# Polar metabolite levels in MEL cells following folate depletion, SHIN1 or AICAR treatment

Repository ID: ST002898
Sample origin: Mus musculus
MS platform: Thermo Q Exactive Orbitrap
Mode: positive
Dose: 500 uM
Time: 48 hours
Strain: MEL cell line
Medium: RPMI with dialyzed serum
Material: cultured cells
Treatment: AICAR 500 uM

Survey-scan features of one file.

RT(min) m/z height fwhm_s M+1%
2.26 226.071 6.6e5 6 -
2.26 217.082 6.6e5 9 -
2.26 799.670 6.5e5 49 -
2.26 274.033 6.2e5 4 -
2.26 211.108 5.7e5 13 -
2.26 490.287 5.5e5 4 -
2.26 301.103 5.4e5 6 -
2.26 287.087 5.4e5 6 -
2.26 300.071 5.1e5 13 -
2.26 493.128 5.1e5 4 -
2.26 728.559 4.9e5 9 -
2.26 81.394 4.8e5 10 -
2.26 430.098 4.7e5 8 -
2.26 255.098 4.6e5 7 -
2.26 197.056 4.6e5 6 -
2.26 289.103 4.6e5 7 -
2.26 319.114 4.4e5 7 -
2.26 127.050 4.2e5 13 -
2.26 158.081 4.2e5 6 -
2.26 276.108 4.1e5 4 -
2.26 305.135 4.0e5 7 -
2.26 231.098 3.8e5 9 -
2.26 278.124 3.5e5 6 -
2.26 269.114 3.5e5 6 -
2.26 285.108 3.2e5 9 -
2.26 754.536 3.1e5 9 -
2.26 345.130 3.0e5 4 -
2.26 269.077 3.0e5 4 -
2.26 406.099 2.9e5 4 -
2.26 416.083 2.8e5 4 -
2.26 372.093 2.7e5 4 -
2.26 528.181 1.2e6 4 28
2.26 315.119 1.1e6 6 -
2.26 276.072 9.1e5 10 -
2.26 273.108 9.0e5 10 -
2.26 440.121 4.9e5 5 -
2.26 429.081 4.7e5 4 -
2.26 378.103 4.6e5 7 -
2.26 333.130 4.1e5 6 -
2.26 262.129 3.7e5 11 -
2.26 423.130 3.5e5 6 -
2.28 155.082 2.1e6 12 -
2.28 234.097 2.0e6 13 -
2.28 180.102 1.6e6 7 -
2.28 239.140 1.4e6 10 -
2.28 224.056 1.3e6 9 -
2.28 212.056 1.0e6 20 -
2.28 402.234 8.2e5 4 -
2.28 261.131 7.6e5 3 -
2.28 248.114 5.6e5 6 -
2.28 334.113 4.4e5 7 -
2.28 227.103 4.0e5 14 -
2.28 347.104 4.0e5 3 -
2.28 353.117 3.9e5 4 -
2.28 271.151 3.8e5 6 -
2.28 343.114 3.7e5 4 -
2.28 246.206 3.4e5 19 -
2.28 270.061 3.1e5 9 -
2.28 277.104 3.1e5 7 -
2.28 306.119 3.1e5 11 -
2.28 286.092 3.0e5 10 -
2.28 275.125 3.0e5 6 -
2.28 317.098 2.8e5 6 -
2.28 350.108 2.8e5 6 -
2.28 287.125 2.7e5 6 -
2.28 298.141 2.7e5 6 -
2.28 267.171 2.6e5 4 -
2.31 197.045 8.6e5 10 -
2.31 211.072 7.5e5 14 -
2.31 283.093 3.2e5 9 -
2.33 259.022 9.9e5 8 3
2.33 648.629 7.0e5 48 53
2.33 212.128 6.2e5 7 -
2.33 800.616 4.7e5 19 -
2.33 128.107 4.3e5 22 -
2.35 214.071 1.6e6 27 -
2.35 102.066 1.2e6 6 -
2.35 115.039 1.1e6 9 -
2.35 171.040 1.0e6 10 -
2.35 338.342 1.0e6 7 28
2.35 169.061 1.0e6 19 -
2.35 466.137 1.0e6 4 -
2.35 184.108 7.3e5 7 -
2.35 188.064 6.7e5 10 -
2.35 183.088 6.1e5 7 -
2.35 168.077 5.2e5 6 -
2.35 250.129 5.0e5 7 -
2.35 157.050 4.5e5 7 -
2.35 210.135 4.4e5 17 -
2.35 463.106 4.3e5 9 10
2.35 233.114 4.3e5 7 -
2.35 268.103 4.1e5 9 -
2.35 222.135 4.0e5 9 -
2.35 212.115 4.0e5 7 -
2.35 153.102 3.8e5 16 -
2.35 358.208 3.8e5 9 -
2.35 252.145 3.6e5 4 -
2.35 342.066 3.4e5 7 -
2.35 293.135 3.3e5 4 -
2.35 219.135 3.3e5 10 -
2.35 277.141 3.1e5 4 -
2.35 291.120 3.0e5 4 -
2.35 275.125 2.9e5 4 -
2.35 284.075 2.6e5 7 -
2.35 133.086 2.6e5 7 -
2.35 289.141 2.6e5 4 -
2.35 280.140 2.4e5 6 -
2.38 206.066 1.8e6 17 -
2.38 117.055 1.3e6 17 -
2.38 172.061 9.3e5 30 -
2.38 196.061 8.5e5 17 -
2.38 333.093 5.7e5 14 6
2.38 75.055 5.6e5 10 -
2.38 152.048 4.3e5 30 -
2.38 245.063 3.4e5 17 -
2.38 140.034 3.4e5 7 -
2.38 303.119 3.0e5 6 -
2.40 100.076 1.7e6 12 -
2.43 331.114 5.8e5 22 -
2.43 348.093 4.1e5 16 -
2.43 305.050 3.1e5 13 -
2.43 279.091 2.8e5 13 -
2.43 179.129 2.7e5 6 -
2.45 212.150 1.5e6 13 -
2.45 147.074 1.3e6 12 -
2.45 174.076 6.6e5 14 -
2.45 124.092 4.6e5 10 -
2.45 88.076 4.5e5 12 -
2.45 147.079 3.1e5 6 -
2.47 240.108 1.9e6 23 -
2.47 190.071 7.6e5 40 -
2.47 171.029 5.7e5 14 -
2.47 161.045 4.9e5 23 -
2.47 330.082 2.9e5 17 -
2.50 242.066 2.1e6 23 -
2.50 228.123 2.0e6 16 -
2.50 360.363 1.7e6 23 33
2.50 221.053 1.5e6 13 -
2.50 262.092 1.3e6 20 -
2.50 178.086 1.2e6 16 -
2.50 139.087 1.2e6 16 -
2.50 308.098 1.1e6 13 -
2.50 280.103 1.1e6 19 4
2.50 273.072 1.1e6 30 -
2.50 184.061 8.9e5 43 -
2.50 257.113 8.9e5 17 -
2.50 217.105 7.0e5 17 -
2.50 198.088 6.9e5 16 -
2.50 302.098 6.4e5 13 -
2.50 153.066 6.2e5 13 -
2.50 787.666 5.9e5 29 -
2.50 195.077 5.9e5 16 -
2.50 244.043 5.3e5 9 -
2.50 263.076 5.3e5 6 -
2.50 84.621 5.1e5 13 -
2.50 740.524 4.8e5 13 -
2.50 87.400 4.3e5 10 -
2.50 167.045 4.3e5 10 -
2.50 833.588 4.2e5 6 -
2.50 174.113 4.2e5 12 -
2.50 227.066 4.0e5 10 -
2.50 719.542 3.8e5 7 -
2.50 156.066 3.8e5 6 -
2.50 807.574 3.8e5 6 -
2.50 302.086 3.7e5 30 -
2.50 736.577 3.6e5 10 -
2.50 730.574 3.3e5 22 -
2.50 324.129 3.3e5 10 -
2.50 242.114 3.2e5 7 -
2.50 87.399 3.2e5 7 -
2.50 192.051 3.1e5 7 -
2.50 798.636 3.0e5 10 -
2.50 230.103 2.8e5 9 -
2.50 306.082 2.7e5 9 -
2.50 758.604 2.6e5 7 -
2.50 172.072 2.6e5 7 -
2.52 157.097 1.2e6 16 -
2.52 181.061 1.1e6 14 -
2.52 169.134 1.0e6 15 -
2.52 94.053 8.9e5 9 -
2.52 175.072 6.0e5 10 -
2.52 117.063 5.4e5 10 -
2.52 195.084 4.9e5 13 -
2.52 786.659 4.4e5 23 -
2.52 769.592 3.7e5 12 -
2.52 326.145 3.6e5 10 -
2.52 270.109 2.5e5 13 -
2.52 116.034 2.4e5 6 -
2.52 222.087 2.4e5 7 -
2.55 146.981 2.1e6 6 -
2.55 461.349 1.6e6 3 25
2.55 167.082 1.6e6 14 -
2.55 72.068 8.7e5 10 -
2.55 100.063 7.7e5 10 -
2.55 272.076 7.7e5 27 -
2.55 221.085 7.5e5 13 -
2.55 99.068 6.7e5 9 -
2.55 71.061 5.2e5 9 -
2.55 255.061 4.7e5 21 -
2.55 98.075 4.6e5 6 -
